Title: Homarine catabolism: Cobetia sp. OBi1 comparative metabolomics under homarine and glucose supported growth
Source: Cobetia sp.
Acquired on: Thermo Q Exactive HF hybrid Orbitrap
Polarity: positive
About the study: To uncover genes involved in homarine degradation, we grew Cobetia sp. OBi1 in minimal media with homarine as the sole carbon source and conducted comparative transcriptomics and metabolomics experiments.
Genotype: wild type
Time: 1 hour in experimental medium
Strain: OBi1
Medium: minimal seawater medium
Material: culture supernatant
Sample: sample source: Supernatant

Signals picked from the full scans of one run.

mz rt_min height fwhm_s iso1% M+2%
76.076 13.86 1.8e4 20 - -
106.053 13.87 2.9e4 11 - -
119.040 13.91 1.2e5 21 - -
257.092 13.91 7.7e4 9 - -
184.950 13.91 3.7e4 9 - -
74.061 13.92 1.0e5 22 - -
276.975 13.92 1.9e4 9 - -
297.898 13.94 2.3e4 21 - -
122.082 13.95 1.3e5 15 - -
92.071 13.95 3.7e4 34 - -
451.885 13.95 2.8e4 13 - -
196.108 13.97 1.2e5 4 - -
158.986 13.97 7.8e4 4 - -
102.067 13.97 7.4e4 4 - -
270.149 13.97 5.3e4 38 - -
89.035 13.97 5.1e4 7 - -
117.066 13.97 4.7e4 5 - -
114.067 13.97 4.4e4 7 - -
127.051 13.97 4.0e4 18 - -
349.118 13.97 3.1e4 12 - -
100.040 13.97 3.0e4 23 - -
117.960 13.97 2.8e4 13 - -
338.925 13.97 2.4e4 20 - -
167.093 13.97 2.4e4 15 - -
231.077 13.97 2.2e4 25 - -
230.085 13.97 2.1e4 17 - -
105.045 13.98 4.6e4 7 - -
446.930 13.98 3.7e4 9 - -
191.010 13.98 3.0e4 9 - -
412.891 13.98 1.8e4 9 - -
119.040 14.00 1.1e5 9 - -
202.998 14.02 5.1e4 38 - -
481.904 14.03 3.1e4 14 - -
370.931 14.03 1.8e4 7 - -
137.984 14.05 1.2e5 18 - -
93.045 14.05 2.6e4 13 - -
369.948 14.05 2.4e4 14 - -
106.053 14.05 2.4e4 38 - -
179.010 14.05 2.0e4 20 - -
248.022 14.06 1.3e5 11 - -
